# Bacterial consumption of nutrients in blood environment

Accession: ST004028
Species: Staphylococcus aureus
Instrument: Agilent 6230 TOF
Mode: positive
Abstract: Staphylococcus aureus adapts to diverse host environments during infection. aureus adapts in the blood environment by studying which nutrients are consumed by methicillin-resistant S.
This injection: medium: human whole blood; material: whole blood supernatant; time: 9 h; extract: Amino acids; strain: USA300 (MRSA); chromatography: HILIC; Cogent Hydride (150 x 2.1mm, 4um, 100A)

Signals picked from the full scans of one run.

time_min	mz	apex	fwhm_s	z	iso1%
3.04	305.161	2.0e4	13	-	-
3.04	540.324	1.3e4	101	-	-
3.04	563.235	8.4e3	7	-	-
3.05	207.114	2.6e4	10	-	-
3.05	476.318	1.4e4	9	-	-
3.05	400.325	1.4e4	17	-	-
3.07	263.183	6.9e3	13	-	-
3.09	666.688	9.7e3	102	-	-
3.09	176.141	9.4e3	70	-	-
3.09	430.323	7.6e3	74	-	-
3.09	355.222	7.2e3	13	-	-
3.10	243.115	1.9e4	6	-	-
3.10	297.290	1.2e4	123	-	-
3.10	145.021	1.1e4	18	-	-
3.10	268.112	7.8e3	8	-	-
3.12	265.100	1.1e4	8	-	-
3.12	546.403	7.4e3	140	-	-
3.14	391.212	1.7e4	19	-	-
3.14	556.281	1.1e4	193	-	-
3.14	280.172	9.3e3	10	-	-
3.15	500.280	2.6e4	12	1	31
3.15	355.143	1.7e4	8	-	-
3.15	140.078	1.2e4	31	-	-
3.15	377.186	1.0e4	18	-	-
3.15	157.135	8.8e3	55	-	-
3.15	455.124	8.2e3	11	-	-
3.17	190.096	1.8e4	40	-	-
3.17	499.086	1.3e4	13	-	-
3.17	518.350	1.0e4	51	-	-
3.17	365.110	8.9e3	17	-	-
3.17	408.344	8.9e3	7	-	-
3.17	166.100	7.7e3	24	-	-
3.17	880.283	6.8e3	129	-	-
3.19	538.365	2.0e4	21	-	-
3.19	365.159	1.3e4	8	-	-
3.19	578.391	1.0e4	191	-	-
3.19	477.295	7.7e3	8	-	-
3.20	393.215	1.1e4	18	-	-
3.20	289.148	9.5e3	9	-	-
3.20	352.231	6.8e3	8	-	-
3.22	178.058	1.5e4	27	-	-
3.22	339.208	9.8e3	80	-	-
3.24	237.092	1.4e4	30	-	-
3.24	520.347	1.1e4	12	-	-
3.24	580.322	1.1e4	202	-	-
3.24	432.287	1.0e4	49	-	-
3.24	369.264	9.1e3	4	-	-
3.25	427.218	6.8e3	38	-	-
3.27	483.282	1.4e4	66	-	-
3.27	517.369	8.9e3	190	-	-
3.27	330.214	8.2e3	39	-	-
3.29	360.887	1.1e4	53	-	-
3.29	296.145	8.1e3	43	-	-
3.29	174.143	7.6e3	14	-	-
3.30	176.076	1.2e4	42	-	-
3.30	406.332	9.8e3	28	-	-
3.30	458.864	7.1e3	27	-	-
3.32	575.416	1.1e4	80	-	-
3.32	244.194	1.1e4	50	-	-
3.34	380.340	1.8e4	126	-	-
3.35	259.220	2.0e4	9	-	-
3.35	355.132	1.8e4	11	-	-
3.35	381.255	1.6e4	6	-	-
3.35	881.278	1.2e4	37	-	-
3.35	273.172	1.2e4	60	-	-
3.35	248.142	8.2e3	10	-	-
3.35	223.094	7.8e3	5	-	-
3.35	480.846	6.7e3	38	-	-
3.37	402.239	1.2e4	10	-	-
3.37	523.188	9.7e3	41	-	-
3.37	1008.495	7.9e3	207	-	-
3.37	223.148	7.7e3	11	-	-
3.37	151.108	7.0e3	15	-	-
3.37	208.123	6.9e3	7	-	-
3.39	547.253	3.7e4	16	1	31
3.39	349.160	1.4e4	15	-	-
3.39	539.362	8.6e3	23	-	-
3.39	667.214	8.1e3	13	-	-
3.39	356.292	7.3e3	15	-	-
3.39	563.240	6.9e3	17	-	-
3.42	305.167	1.8e4	79	-	-
3.42	135.112	1.2e4	24	-	-
3.42	575.425	1.1e4	5	-	-
3.42	882.370	7.3e3	26	-	-
3.42	590.446	6.7e3	122	-	-
3.44	737.546	1.8e4	111	-	-
3.44	135.109	1.1e4	8	-	-
3.44	365.164	1.0e4	10	-	-
3.44	128.106	9.1e3	124	-	-
3.44	174.148	8.7e3	34	-	-
3.44	430.325	7.6e3	58	-	-
3.47	245.101	2.9e4	11	-	-
3.47	318.192	2.5e4	14	-	-
3.47	881.343	1.5e4	9	-	-
3.47	473.348	1.4e4	205	-	-
3.47	374.254	1.1e4	11	-	-
3.47	399.190	9.7e3	11	-	-
3.47	259.113	8.8e3	19	-	-
3.47	470.373	7.0e3	111	-	-
3.49	262.184	2.7e4	607	-	-
3.49	267.083	2.2e4	12	-	-
3.49	382.276	1.9e4	14	-	-
3.49	149.116	9.9e3	25	-	-
3.49	838.350	8.1e3	258	-	-
3.49	355.227	7.4e3	24	-	-
3.49	1001.373	6.8e3	204	-	-
3.50	243.115	1.6e4	11	-	-
3.50	265.101	1.1e4	9	-	-
3.50	430.320	7.8e3	8	-	-
3.50	479.289	7.4e3	9	-	-
3.52	125.087	8.3e3	65	-	-
3.54	426.215	2.5e4	105	-	-
3.54	280.164	9.1e3	11	-	-
3.54	197.154	8.8e3	52	-	-
3.54	369.297	7.6e3	11	-	-
3.55	541.243	1.2e4	182	-	-
3.55	450.337	9.0e3	25	-	-
3.55	466.327	7.4e3	8	-	-
3.55	1045.400	7.4e3	210	-	-
3.57	422.232	2.2e4	66	-	-
3.57	246.126	8.5e3	14	-	-
3.59	350.329	2.5e4	202	-	-
3.59	440.243	2.3e4	109	-	-
3.59	538.376	2.1e4	12	-	-
3.59	457.351	1.6e4	205	-	-
3.59	499.085	1.4e4	16	-	-
3.59	453.215	1.3e4	209	-	-
3.59	749.297	1.3e4	271	-	-
3.59	386.175	1.0e4	18	-	-
3.59	369.246	9.8e3	11	-	-
3.59	365.112	9.4e3	6	-	-
3.59	997.420	8.5e3	238	-	-
3.60	881.363	1.3e4	37	-	-
3.60	151.104	8.4e3	8	-	-
3.62	575.416	1.2e4	94	-	-
3.62	437.244	8.9e3	13	-	-
3.62	185.155	8.5e3	6	-	-
3.62	352.231	7.8e3	9	-	-
3.62	441.252	7.6e3	14	-	-
3.62	485.070	7.0e3	12	-	-
3.64	422.230	2.1e4	44	-	-
3.65	408.346	1.0e4	12	-	-
3.65	452.382	8.0e3	19	-	-
3.65	481.274	7.6e3	15	-	-
3.65	140.024	7.6e3	34	-	-
3.67	487.363	2.7e4	206	-	-
3.67	429.324	2.2e4	171	-	-
3.67	413.315	1.5e4	66	-	-
3.67	501.377	9.4e3	127	-	-
3.69	264.196	7.1e3	47	-	-
3.69	561.398	6.9e3	145	-	-
3.70	793.320	1.7e4	276	-	-
3.70	925.398	9.8e3	254	-	-
3.72	538.387	2.4e4	12	-	-
3.72	349.170	1.4e4	8	-	-
3.72	273.172	1.3e4	116	-	-
3.72	319.239	1.0e4	15	-	-
3.72	575.484	8.2e3	40	-	-
3.72	400.136	7.5e3	6	-	-
3.74	355.285	2.9e4	149	1	33
3.74	559.520	2.8e4	60	-	-
3.74	587.550	1.1e4	55	-	-
3.74	341.266	1.1e4	46	-	-
3.74	369.271	1.0e4	14	-	-
3.74	230.177	7.3e3	84	-	-
3.74	717.348	6.7e3	180	-	-
3.75	385.296	2.0e4	91	-	-
3.75	142.949	1.1e4	60	-	-
3.75	262.910	8.7e3	47	-	-
3.75	240.928	7.3e3	42	-	-
3.77	165.113	1.2e4	85	-	-
3.77	331.211	1.1e4	68	-	-
3.77	556.442	8.6e3	204	1	57
3.79	279.214	1.5e4	115	-	-
3.79	881.364	1.4e4	4	-	-
3.79	99.091	1.2e4	121	-	-
3.79	881.279	1.1e4	4	-	-
3.79	280.163	9.1e3	10	-	-
3.79	182.124	8.3e3	32	-	-
3.79	137.069	7.8e3	8	-	-
3.79	172.042	7.8e3	6	-	-
3.79	223.147	7.7e3	6	-	-
3.79	427.245	6.8e3	8	-	-
3.80	96.044	3.6e4	11	-	-
3.80	553.374	2.0e4	59	1	44
3.82	87.055	2.5e4	64	-	-
3.82	133.128	2.3e4	9	-	-
3.82	111.065	2.0e4	64	-	-
3.82	619.439	9.2e3	185	-	-
3.82	600.472	7.2e3	161	-	-
3.82	365.178	7.1e3	14	-	-
3.84	206.106	1.2e4	7	-	-
3.84	235.147	1.1e4	80	-	-
3.84	490.227	1.1e4	137	-	-
3.84	189.206	8.7e3	160	-	-
3.85	69.045	2.0e4	61	-	-
3.85	194.052	1.5e4	15	-	-
3.85	881.341	1.3e4	16	-	-
3.85	319.231	1.2e4	8	-	-
3.85	136.122	9.1e3	29	-	-
